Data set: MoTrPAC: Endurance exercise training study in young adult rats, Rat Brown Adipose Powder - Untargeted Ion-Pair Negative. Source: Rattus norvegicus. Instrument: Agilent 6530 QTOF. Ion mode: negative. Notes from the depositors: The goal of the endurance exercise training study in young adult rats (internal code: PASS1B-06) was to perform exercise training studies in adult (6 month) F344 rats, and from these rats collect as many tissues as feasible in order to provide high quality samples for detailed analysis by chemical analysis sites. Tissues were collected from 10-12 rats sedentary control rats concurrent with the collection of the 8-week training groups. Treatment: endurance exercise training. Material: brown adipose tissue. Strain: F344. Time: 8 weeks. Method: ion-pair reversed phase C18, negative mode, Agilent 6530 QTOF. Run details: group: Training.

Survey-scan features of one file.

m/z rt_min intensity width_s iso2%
276.942 3.14 2.8e3 23 -
522.958 3.16 1.9e3 13 -
296.095 3.20 2.8e3 7 -
458.923 3.20 2.0e3 25 -
358.945 3.22 3.1e3 11 -
610.903 3.22 1.9e3 17 -
352.948 3.24 2.3e3 29 -
534.922 3.27 3.2e3 33 -
334.977 3.29 2.9e3 38 -
640.961 3.29 1.9e3 11 -
440.964 3.30 2.3e3 9 -
472.865 3.30 2.3e3 34 -
610.912 3.30 2.2e3 12 -
353.963 3.30 1.9e3 33 -
412.933 3.32 2.6e3 38 -
552.883 3.32 2.4e3 38 -
378.906 3.32 2.2e3 28 -
558.961 3.34 2.7e3 25 -
616.923 3.37 2.4e3 30 -
452.921 3.39 2.0e3 14 -
347.946 3.45 2.8e3 38 -
476.964 3.45 2.7e3 24 -
370.919 3.47 2.0e3 23 -
576.939 3.49 2.5e3 21 -
616.933 3.49 2.0e3 13 -
202.988 3.49 2.0e3 16 -
232.976 3.52 2.2e3 38 -
368.920 3.52 2.2e3 10 -
540.971 3.52 2.0e3 31 -
176.988 3.54 2.1e3 31 -
435.965 3.55 3.1e3 32 -
289.883 3.55 2.0e3 27 -
680.960 3.55 1.8e3 27 -
267.935 3.57 3.6e3 36 -
251.975 3.57 2.4e3 12 -
416.980 3.59 4.2e3 35 -
447.921 3.59 2.8e3 34 -
492.946 3.59 2.8e3 36 -
518.951 3.59 2.6e3 26 -
367.916 3.59 2.1e3 25 -
249.979 3.60 5.2e3 29 -
340.995 3.60 4.5e3 34 -
425.063 3.60 3.9e3 9 -
383.013 3.60 2.2e3 9 -
385.009 3.60 2.0e3 11 -
367.912 3.60 1.9e3 9 -
406.993 3.60 1.9e3 7 -
349.077 3.62 4.8e3 8 -
440.968 3.62 3.4e3 28 -
429.949 3.62 3.3e3 37 -
529.924 3.62 3.3e3 32 -
383.015 3.62 3.2e3 12 -
535.155 3.62 3.0e3 7 -
118.926 3.62 2.6e3 26 -
465.016 3.62 2.3e3 8 -
507.066 3.62 2.3e3 8 -
443.036 3.64 5.0e3 9 51
189.957 3.64 3.4e3 27 -
476.961 3.64 2.5e3 6 -
440.029 3.64 2.2e3 9 -
370.922 3.64 2.1e3 7 -
431.081 3.64 1.8e3 8 -
610.907 3.64 1.8e3 17 -
692.915 3.64 1.8e3 11 -
600.953 3.65 1.9e3 33 -
365.920 3.67 4.0e3 31 -
326.018 3.69 2.6e3 6 -
261.987 3.70 3.1e3 11 -
337.063 3.72 4.6e3 8 -
522.063 3.72 4.0e3 8 -
320.098 3.72 3.9e3 7 -
102.056 3.72 3.2e3 10 -
516.048 3.72 3.0e3 8 -
537.028 3.72 3.0e3 8 -
706.062 3.72 2.3e3 6 -
359.046 3.72 2.1e3 8 -
372.998 3.72 2.0e3 8 -
515.046 3.74 5.2e3 8 -
132.924 3.74 4.0e3 9 -
500.082 3.74 2.7e3 8 -
227.961 3.74 2.3e3 6 -
100.934 3.74 2.0e3 7 -
678.064 3.74 1.9e3 6 -
215.961 3.75 4.0e3 5 -
540.036 3.75 3.0e3 7 -
700.046 3.75 2.4e3 8 -
722.029 3.75 2.0e3 8 -
718.019 3.75 1.9e3 6 -
555.998 3.75 1.8e3 9 -
346.011 3.77 7.5e3 7 -
371.001 3.77 4.9e3 8 -
168.028 3.77 4.4e3 9 -
201.981 3.77 2.5e3 7 -
723.029 3.77 2.4e3 8 -
538.030 3.77 2.1e3 8 -
353.028 3.79 5.8e3 10 -
414.127 3.79 3.1e3 10 -
151.063 3.79 2.3e3 8 -
425.992 3.80 2.1e3 5 -
343.989 3.80 2.1e3 9 -
216.854 3.82 4.8e3 37 -
436.107 3.82 2.9e3 7 -
244.014 3.82 2.8e3 12 -
385.010 3.82 2.0e3 10 -
117.929 3.84 3.5e3 10 -
134.895 3.85 3.1e3 13 -
366.999 3.85 2.8e3 24 -
443.036 3.85 2.6e3 8 -
425.062 3.87 2.5e3 9 -
383.014 3.87 2.3e3 10 -
535.155 3.87 1.8e3 7 -
334.977 3.89 2.5e3 28 -
576.944 3.89 2.3e3 5 -
463.013 3.92 3.8e3 26 -
352.948 3.92 2.2e3 24 -
305.023 3.92 1.9e3 8 -
656.954 3.92 1.9e3 25 -
494.936 3.94 2.4e3 28 -
534.925 3.94 2.3e3 28 -
370.923 3.94 2.0e3 18 -
610.910 3.94 1.9e3 27 -
436.952 3.94 1.9e3 12 -
498.983 3.95 4.0e3 26 -
510.935 3.95 3.1e3 27 -
296.901 3.95 2.4e3 26 -
658.941 3.95 1.8e3 27 -
456.996 3.97 4.1e3 24 -
516.956 3.97 4.0e3 26 -
232.976 3.97 2.8e3 30 -
440.969 3.97 2.3e3 28 -
518.954 3.97 2.0e3 28 -
598.958 3.99 3.5e3 25 -
416.979 3.99 3.5e3 28 -
538.998 3.99 2.5e3 25 -
552.887 3.99 2.0e3 27 -
632.956 3.99 1.9e3 27 -
299.007 4.00 8.2e3 27 -
381.009 4.00 6.3e3 27 -
318.976 4.00 2.4e3 26 -
314.873 4.00 2.0e3 25 -
422.997 4.02 4.3e3 24 -
232.870 4.02 4.2e3 26 -
558.962 4.02 2.6e3 22 -
368.922 4.02 2.5e3 22 -
580.985 4.02 2.4e3 26 -
674.946 4.02 1.9e3 9 -
480.986 4.04 5.0e3 26 -
340.994 4.04 4.2e3 26 -
616.925 4.04 2.0e3 20 -
434.951 4.05 3.8e3 26 -
531.921 4.05 2.5e3 28 -
593.953 4.05 2.4e3 24 -
316.979 4.07 6.3e3 30 -
400.980 4.07 2.8e3 25 -
353.964 4.09 2.2e3 26 -
476.964 4.10 2.9e3 26 -
218.007 4.10 2.3e3 26 -
431.944 4.10 1.8e3 25 -
392.965 4.12 5.3e3 28 -
199.852 4.12 2.7e3 9 -
532.923 4.12 2.1e3 13 -
410.938 4.14 3.4e3 30 -
605.911 4.14 2.8e3 30 -
550.890 4.14 2.0e3 24 -
236.972 4.15 6.3e3 30 -
511.952 4.15 4.2e3 27 -
482.983 4.15 2.1e3 25 -
583.853 4.15 2.0e3 7 -
504.999 4.17 3.3e3 23 -
573.966 4.17 2.1e3 26 -
390.860 4.17 2.0e3 26 -
234.866 4.17 1.9e3 27 -
374.993 4.19 6.3e3 25 -
398.982 4.19 5.8e3 29 -
529.925 4.19 4.7e3 27 -
576.938 4.19 2.8e3 22 -
394.961 4.19 2.6e3 28 -
450.923 4.19 2.2e3 14 -
492.944 4.20 2.6e3 29 -
611.925 4.20 2.5e3 25 -
447.072 4.20 1.9e3 8 -
474.968 4.22 5.7e3 28 -
429.950 4.22 4.7e3 29 -
574.950 4.22 3.4e3 25 -
556.971 4.24 4.4e3 27 -
638.972 4.24 2.3e3 27 -
592.940 4.24 2.1e3 26 -
687.912 4.24 1.9e3 26 -
267.935 4.25 5.2e3 30 -
282.084 4.27 2.6e3 10 -
247.973 4.29 2.1e3 6 -
386.987 4.30 1.8e3 8 -
132.030 4.32 6.8e3 6 -
231.957 4.32 4.2e3 4 -
287.050 4.32 3.7e3 5 -
303.015 4.32 2.6e3 5 -
200.974 4.32 2.1e3 5 -
320.988 4.32 2.1e3 5 -
317.980 4.32 1.9e3 5 -
229.998 4.35 4.0e3 10 -
